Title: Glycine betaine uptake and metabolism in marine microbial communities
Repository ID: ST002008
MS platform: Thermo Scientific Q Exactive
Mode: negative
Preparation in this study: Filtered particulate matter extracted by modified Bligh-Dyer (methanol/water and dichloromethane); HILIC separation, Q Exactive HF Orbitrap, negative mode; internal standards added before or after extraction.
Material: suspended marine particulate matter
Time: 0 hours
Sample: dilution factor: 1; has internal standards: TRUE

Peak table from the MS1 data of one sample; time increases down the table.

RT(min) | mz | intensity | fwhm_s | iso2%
20.09 | 72.992 | 1.3e5 | 8 | -
20.09 | 149.035 | 9.8e4 | 12 | -
20.11 | 165.019 | 1.6e5 | 14 | -
20.12 | 339.871 | 2.3e5 | 15 | -
20.12 | 61.037 | 1.5e5 | 10 | -
20.14 | 66.009 | 6.7e5 | 20 | -
20.14 | 107.024 | 5.2e5 | 8 | -
20.14 | 123.055 | 4.8e5 | 8 | -
20.14 | 65.997 | 4.6e5 | 28 | -
20.14 | 125.035 | 4.2e5 | 8 | -
20.14 | 111.055 | 3.6e5 | 11 | -
20.14 | 173.046 | 2.6e5 | 9 | -
20.14 | 61.999 | 2.0e5 | 7 | -
20.14 | 160.062 | 1.6e5 | 7 | -
20.14 | 184.062 | 1.5e5 | 9 | -
20.14 | 137.046 | 1.3e5 | 13 | -
20.14 | 98.035 | 1.3e5 | 13 | -
20.14 | 288.886 | 8.2e4 | 7 | -
20.15 | 124.051 | 5.0e5 | 10 | -
20.15 | 166.062 | 2.7e5 | 24 | -
20.15 | 164.046 | 2.5e5 | 26 | -
20.15 | 96.008 | 2.2e5 | 25 | -
20.15 | 113.035 | 2.2e5 | 24 | -
20.15 | 191.057 | 1.9e5 | 15 | -
20.15 | 135.055 | 1.9e5 | 28 | -
20.15 | 94.004 | 1.8e5 | 17 | -
20.15 | 96.056 | 1.6e5 | 24 | -
20.15 | 112.998 | 1.5e5 | 27 | -
20.15 | 304.921 | 1.1e5 | 10 | -
20.15 | 306.885 | 1.1e5 | 7 | -
20.17 | 236.915 | 1.6e5 | 14 | -
20.19 | 203.929 | 1.0e5 | 12 | -
20.20 | 256.911 | 3.1e5 | 38 | -
20.20 | 227.965 | 2.1e5 | 16 | -
20.20 | 128.034 | 1.1e5 | 8 | -
20.22 | 359.867 | 1.1e5 | 7 | -
20.23 | 84.019 | 2.2e5 | 9 | -
20.23 | 205.073 | 1.4e5 | 20 | -
20.25 | 175.062 | 6.3e5 | 7 | -
20.25 | 131.035 | 5.5e5 | 9 | -
20.25 | 171.067 | 5.4e5 | 8 | -
20.25 | 118.040 | 5.3e5 | 7 | -
20.25 | 157.051 | 5.2e5 | 21 | -
20.25 | 159.067 | 4.9e5 | 17 | -
20.25 | 177.077 | 4.2e5 | 9 | -
20.25 | 189.078 | 4.2e5 | 21 | -
20.25 | 108.019 | 3.8e5 | 13 | -
20.25 | 161.046 | 3.6e5 | 18 | -
20.25 | 162.067 | 3.5e5 | 18 | -
20.25 | 160.051 | 3.5e5 | 9 | -
20.25 | 149.046 | 3.3e5 | 26 | -
20.25 | 121.040 | 3.2e5 | 12 | -
20.25 | 152.046 | 3.0e5 | 20 | -
20.25 | 187.062 | 3.0e5 | 8 | -
20.25 | 198.078 | 2.9e5 | 13 | -
20.25 | 133.040 | 2.8e5 | 26 | -
20.25 | 119.024 | 2.7e5 | 5 | -
20.25 | 190.073 | 2.6e5 | 18 | -
20.25 | 139.050 | 2.2e5 | 22 | -
20.25 | 210.078 | 1.8e5 | 5 | -
20.25 | 164.082 | 1.4e5 | 16 | -
20.25 | 213.089 | 1.2e5 | 9 | -
20.25 | 119.060 | 1.1e5 | 9 | -
20.27 | 130.040 | 5.4e5 | 8 | -
20.27 | 150.066 | 5.1e5 | 16 | -
20.27 | 147.067 | 3.7e5 | 7 | -
20.27 | 108.056 | 1.6e5 | 5 | -
20.27 | 200.094 | 1.1e5 | 5 | -
20.28 | 100.039 | 2.0e5 | 14 | -
20.28 | 134.071 | 1.9e5 | 9 | -
20.28 | 297.886 | 1.8e5 | 48 | -
20.28 | 94.029 | 1.8e5 | 13 | -
20.28 | 138.030 | 1.6e5 | 13 | -
20.28 | 160.062 | 1.2e5 | 7 | -
20.30 | 99.019 | 3.2e5 | 13 | -
20.30 | 247.912 | 2.6e5 | 46 | -
20.30 | 227.916 | 1.6e5 | 13 | -
20.31 | 140.046 | 1.8e5 | 15 | -
20.31 | 133.059 | 1.5e5 | 11 | -
20.31 | 127.050 | 1.5e5 | 11 | -
20.31 | 308.883 | 1.5e5 | 9 | -
20.31 | 89.023 | 1.4e5 | 31 | -
20.31 | 165.077 | 1.4e5 | 9 | -
20.31 | 403.850 | 1.3e5 | 6 | -
20.33 | 213.074 | 1.2e5 | 7 | -
20.33 | 101.034 | 9.5e4 | 7 | -
20.34 | 412.849 | 1.2e5 | 8 | -
20.36 | 289.897 | 2.1e5 | 44 | -
20.36 | 239.923 | 1.7e5 | 22 | -
20.36 | 89.013 | 1.5e5 | 11 | -
20.36 | 118.008 | 1.3e5 | 39 | -
20.36 | 157.086 | 8.1e4 | 6 | -
20.38 | 330.872 | 1.2e5 | 15 | -
20.38 | 437.846 | 1.1e5 | 6 | -
20.39 | 98.966 | 1.7e5 | 87 | -
20.39 | 304.921 | 1.0e5 | 8 | -
20.39 | 141.001 | 7.7e4 | 8 | -
20.41 | 342.879 | 1.9e5 | 30 | -
20.41 | 255.901 | 1.4e5 | 11 | -
20.41 | 120.019 | 1.4e5 | 6 | -
